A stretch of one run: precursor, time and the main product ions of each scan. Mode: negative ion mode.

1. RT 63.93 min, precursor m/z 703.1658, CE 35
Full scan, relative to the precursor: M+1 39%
661.2437 (100)

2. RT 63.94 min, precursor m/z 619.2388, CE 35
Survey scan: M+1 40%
193.0515 (7), 253.0887 (15), 267.3348 (12), 285.3414 (24), 296.2054 (6), 303.0725 (36), 313.2873 (11), 345.1296 (7), 347.3015 (17), 408.1014 (6), 409.3658 (10), 411.4955 (41), 452.0444 (13), 474.1466 (18), 489.3204 (9), 512.2888 (40), 525.2961 (11), 528.3896 (5), 531.1434 (11), 532.3803 (10), 535.8349 (15), 540.6395 (26), 557.5373 (25), 558.3585 (15), 573.6191 (45), 574.4646 (57), 575.9464 (100), 576.7586 (9), 584.2265 (5), 585.1431 (23), 587.4495 (18), 588.4274 (31), 591.2918 (10), 602.3089 (28)

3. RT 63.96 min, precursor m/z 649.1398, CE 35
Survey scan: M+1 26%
573.6227 (6), 586.5103 (4), 604.6507 (8), 605.2817 (100), 616.2034 (19), 617.2318 (10), 630.3583 (5), 631.2891 (10)

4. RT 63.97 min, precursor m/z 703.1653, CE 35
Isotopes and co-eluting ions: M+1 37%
661.2401 (100)

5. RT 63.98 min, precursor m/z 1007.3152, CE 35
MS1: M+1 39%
309.1644 (100), 310.2078 (46), 311.3430 (5), 551.3887 (9), 696.5303 (4), 944.6187 (12), 946.6912 (4), 975.4567 (6), 976.6799 (11), 988.6501 (16), 989.7710 (5)

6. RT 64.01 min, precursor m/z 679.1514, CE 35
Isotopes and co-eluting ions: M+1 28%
603.3554 (6), 635.3009 (100), 646.4056 (9), 647.3921 (5), 660.2720 (5), 661.4260 (8)

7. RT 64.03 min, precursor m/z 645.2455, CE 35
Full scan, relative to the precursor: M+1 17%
569.3304 (44), 581.0704 (5), 601.3599 (12), 613.2267 (100), 627.4146 (5)

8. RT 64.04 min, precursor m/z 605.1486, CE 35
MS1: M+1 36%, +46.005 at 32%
269.0638 (100), 311.1711 (5), 443.3044 (8), 473.1989 (31), 545.2635 (29), 563.2411 (51)

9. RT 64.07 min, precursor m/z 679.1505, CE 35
603.3837 (5), 632.8205 (5), 635.2523 (100), 646.2958 (5), 647.3207 (6), 660.5408 (4), 661.3101 (8)

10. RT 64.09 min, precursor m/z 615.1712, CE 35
235.2792 (7), 307.1052 (44), 325.0747 (8), 337.0927 (9), 349.1166 (5), 393.2011 (4), 397.2249 (5), 425.3055 (15), 427.2693 (58), 451.2355 (41), 469.2620 (93), 471.2263 (100), 493.3837 (6), 495.5101 (5), 509.3619 (18), 512.9925 (12), 527.3935 (5), 543.6714 (6), 553.2378 (25), 569.2658 (22), 571.1828 (44), 572.2632 (4), 579.3248 (16), 596.5993 (7), 597.3205 (19), 599.7906 (6)

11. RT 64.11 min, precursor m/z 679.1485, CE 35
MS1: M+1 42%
539.5779 (8), 591.6699 (4), 603.2361 (6), 635.2599 (100), 646.3249 (5), 647.1501 (10), 660.4515 (5), 661.3974 (12)

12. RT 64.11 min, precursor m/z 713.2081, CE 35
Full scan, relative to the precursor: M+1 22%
575.3080 (4), 627.3423 (4), 669.2609 (100), 695.4097 (9)

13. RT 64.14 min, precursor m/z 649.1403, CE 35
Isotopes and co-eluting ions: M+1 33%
273.1731 (12), 417.3882 (6), 419.2421 (7), 477.2256 (7), 511.2748 (10), 557.2929 (6), 562.9421 (4), 574.8458 (5), 588.1292 (4), 593.5589 (9), 595.3939 (5), 603.7514 (5), 605.1752 (64), 606.3095 (100), 614.3033 (5), 617.3173 (8), 627.6713 (5), 632.0685 (46)

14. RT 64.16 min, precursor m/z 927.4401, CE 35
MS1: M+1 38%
309.1783 (21), 327.2814 (28), 331.2298 (5), 545.4011 (29), 546.0709 (4), 563.5938 (15), 589.2915 (10), 607.2864 (4), 651.5297 (5), 695.3449 (9), 711.2338 (5), 751.3486 (4), 793.7722 (5), 794.7004 (6), 795.6271 (9), 821.3303 (53), 827.8679 (6), 839.4526 (100), 841.4980 (4), 861.8433 (8), 865.4714 (21), 870.8326 (4), 883.5737 (42), 909.5186 (81)

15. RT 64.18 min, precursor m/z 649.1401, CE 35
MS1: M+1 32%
338.1095 (4), 344.1894 (8), 419.0035 (7), 448.2314 (10), 464.2762 (11), 573.4661 (7), 574.5820 (11), 577.5461 (6), 586.8323 (18), 592.4928 (6), 603.8558 (7), 604.6855 (19), 605.4614 (12), 606.3417 (100), 614.3610 (15), 617.4128 (32), 618.4737 (20), 620.3026 (6), 621.7172 (6), 631.3370 (8), 631.9904 (12)

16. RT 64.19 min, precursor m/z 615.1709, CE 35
228.9850 (4), 287.1652 (6), 307.3373 (11), 325.1832 (4), 349.1609 (11), 389.2330 (11), 407.1654 (5), 415.2299 (4), 425.1758 (6), 427.2911 (55), 435.3849 (10), 451.3143 (21), 469.1982 (100), 471.1880 (80), 509.3234 (14), 512.5775 (7), 513.2667 (18), 539.0489 (6), 542.6854 (7), 553.1795 (19), 569.3433 (10), 570.4657 (7), 571.3467 (26), 597.1952 (24)

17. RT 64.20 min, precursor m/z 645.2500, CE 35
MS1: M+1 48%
569.4557 (51), 601.0803 (8), 613.3703 (100), 627.2744 (5)

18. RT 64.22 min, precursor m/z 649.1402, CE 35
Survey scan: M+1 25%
271.3140 (8), 491.7979 (5), 508.4843 (4), 545.2849 (6), 574.4582 (6), 589.4343 (5), 603.8928 (8), 604.5504 (9), 605.5745 (8), 606.4052 (100), 614.5455 (10), 617.2418 (10), 626.4561 (22), 629.0466 (4), 631.7652 (22), 632.6285 (7)

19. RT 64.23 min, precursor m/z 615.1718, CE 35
270.0541 (4), 307.1178 (6), 374.3683 (6), 389.2640 (15), 407.2258 (5), 425.4230 (12), 427.1489 (21), 451.2689 (20), 469.2734 (78), 471.2066 (100), 475.3077 (5), 483.2608 (6), 509.2190 (17), 513.2201 (9), 527.4587 (7), 543.6004 (4), 553.2307 (52), 554.7718 (5), 559.7285 (4), 570.2449 (5), 571.3109 (21), 587.2703 (7), 596.5251 (9), 597.1602 (10)

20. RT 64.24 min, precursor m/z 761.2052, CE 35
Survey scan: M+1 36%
269.1471 (7), 387.2729 (7), 409.1971 (14), 427.2604 (57), 451.4409 (22), 453.2714 (9), 469.3230 (27), 471.1943 (5), 472.8917 (9), 490.9575 (5), 509.2670 (16), 516.3656 (6), 535.2956 (7), 567.2137 (7), 571.2701 (91), 573.3521 (62), 585.5068 (10), 587.5227 (8), 615.1368 (100), 617.2430 (58), 655.3552 (40), 659.3208 (19), 660.4012 (5), 661.5112 (6), 662.3078 (9), 672.2720 (4), 697.1291 (5), 714.9142 (6), 715.5778 (7), 717.2491 (42), 725.2944 (4), 733.3940 (5), 742.1301 (10), 743.2895 (17)

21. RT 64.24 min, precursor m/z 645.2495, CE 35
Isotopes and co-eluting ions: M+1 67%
569.3240 (43), 601.5360 (5), 613.2662 (100)

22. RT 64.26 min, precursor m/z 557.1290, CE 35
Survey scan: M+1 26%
513.4689 (18), 514.2056 (100)

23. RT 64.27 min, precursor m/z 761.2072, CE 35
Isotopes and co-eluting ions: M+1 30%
269.0131 (7), 315.1253 (7), 409.1638 (17), 427.2173 (55), 451.3879 (8), 469.3376 (13), 471.3287 (6), 473.3102 (11), 495.5317 (5), 509.2567 (10), 553.3856 (6), 571.2108 (61), 573.3569 (62), 597.1776 (4), 615.1635 (100), 617.1040 (34), 625.3832 (5), 649.4703 (8), 655.1774 (21), 659.2565 (9), 669.5598 (4), 674.5926 (10), 684.1476 (6), 695.5775 (4), 699.2372 (12), 717.4479 (24), 743.3901 (16)

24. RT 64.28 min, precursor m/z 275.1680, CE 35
257.2563 (100)

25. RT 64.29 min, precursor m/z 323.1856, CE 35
183.2057 (5), 209.1817 (16), 227.2702 (6), 235.1060 (5), 251.3039 (7), 265.1351 (6), 278.7348 (4), 287.2304 (18), 305.2483 (100)

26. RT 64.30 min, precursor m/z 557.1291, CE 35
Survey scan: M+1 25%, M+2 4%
472.2477 (5), 514.1237 (100)

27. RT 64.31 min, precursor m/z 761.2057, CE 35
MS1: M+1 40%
409.3383 (6), 427.2228 (48), 451.2651 (24), 453.0330 (11), 469.4968 (7), 471.1279 (7), 473.3412 (11), 495.3856 (8), 509.1107 (13), 571.1377 (46), 573.3138 (91), 587.2653 (4), 597.1714 (4), 610.1348 (7), 615.2558 (100), 617.3129 (38), 625.3492 (5), 655.3924 (15), 659.3883 (9), 661.3552 (4), 699.2540 (6), 714.4942 (8), 715.5804 (7), 717.1891 (20), 743.5157 (6)

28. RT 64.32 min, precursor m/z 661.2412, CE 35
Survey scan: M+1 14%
259.2889 (22), 303.1881 (40), 357.2377 (28), 461.3422 (4), 507.1519 (13), 512.0180 (7), 515.1976 (15), 537.2851 (8), 585.2873 (52), 599.4146 (6), 615.4747 (5), 617.2923 (24), 629.3215 (100), 639.4074 (4), 643.2769 (13), 651.4462 (5)

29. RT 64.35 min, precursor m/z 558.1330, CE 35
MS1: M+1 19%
462.0310 (4), 513.1585 (7), 514.1862 (100)

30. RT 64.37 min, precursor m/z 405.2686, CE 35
305.2458 (7), 333.3197 (4), 359.2861 (100), 387.2316 (16)

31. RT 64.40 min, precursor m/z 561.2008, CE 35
217.1916 (21), 220.1995 (5), 293.1096 (9), 340.0416 (18), 355.3749 (23), 359.2593 (20), 361.3265 (14), 369.3586 (15), 374.1703 (7), 380.0319 (6), 399.3683 (11), 413.4446 (9), 415.1368 (5), 427.1483 (7), 429.4399 (7), 439.3668 (5), 463.4100 (25), 465.5016 (38), 471.4189 (7), 473.9320 (12), 485.7240 (12), 492.9738 (11), 497.0461 (14), 499.3109 (10), 515.4376 (100), 517.1002 (58), 525.3981 (13), 528.5141 (5), 538.0567 (8), 543.8496 (9), 547.3648 (11), 556.0975 (6)

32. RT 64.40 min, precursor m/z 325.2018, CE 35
125.0299 (5), 134.9942 (6), 162.9934 (6), 169.1509 (4), 170.9880 (24), 182.9685 (12), 197.1096 (12), 201.0531 (22), 211.1510 (7), 235.1515 (25), 237.1156 (42), 245.2691 (11), 249.1945 (17), 263.2943 (11), 266.9843 (21), 279.1834 (6), 281.1895 (16), 289.2080 (49), 297.3497 (13), 307.2585 (100), 310.1992 (5)

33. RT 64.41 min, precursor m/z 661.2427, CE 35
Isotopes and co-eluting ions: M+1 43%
259.0860 (18), 303.1924 (58), 357.1813 (13), 493.3611 (6), 584.4537 (4), 585.5674 (27), 616.8707 (9), 617.4869 (21), 629.2337 (100), 643.0385 (11), 643.6411 (8)

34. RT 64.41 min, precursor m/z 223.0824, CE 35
162.9998 (100), 205.1546 (11)

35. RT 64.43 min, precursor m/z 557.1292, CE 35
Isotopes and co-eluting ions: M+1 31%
513.1746 (100)

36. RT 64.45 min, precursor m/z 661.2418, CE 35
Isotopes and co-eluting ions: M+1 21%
259.0628 (22), 303.2399 (68), 357.2296 (20), 433.1812 (5), 461.3157 (5), 469.3282 (5), 511.2089 (5), 524.5623 (4), 537.2778 (7), 563.3326 (4), 567.2621 (10), 585.1714 (35), 587.2903 (10), 593.3301 (4), 614.8898 (8), 617.3146 (38), 629.3353 (100), 643.1332 (29)

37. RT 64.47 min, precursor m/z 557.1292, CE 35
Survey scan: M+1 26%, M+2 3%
513.1924 (100)

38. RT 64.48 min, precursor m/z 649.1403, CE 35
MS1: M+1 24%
572.1837 (8), 602.5640 (5), 605.2006 (100), 616.4699 (8), 617.4136 (9), 631.2817 (7)

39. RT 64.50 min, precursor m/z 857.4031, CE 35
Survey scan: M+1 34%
271.1584 (9), 309.0412 (16), 487.3510 (4), 545.2553 (53), 563.3108 (11), 587.3301 (4), 681.3712 (4), 693.3748 (6), 703.6588 (6), 707.2723 (5), 719.4139 (8), 724.9202 (8), 739.3178 (5), 759.3054 (10), 763.6362 (27), 810.8731 (15), 813.3730 (100), 818.2542 (15), 837.5031 (5), 839.3090 (74), 841.5939 (5)

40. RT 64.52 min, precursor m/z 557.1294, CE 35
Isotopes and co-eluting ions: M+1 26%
513.2066 (100)

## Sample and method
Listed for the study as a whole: Petroselinum crispum, blank sample
MS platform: LTQ-FT (Thermo Fisher Scientific)
Run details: cultivar: Paramount; tissue: shoot; organism: Petroselinum crispum
Title: LC-MS analysis of parsley
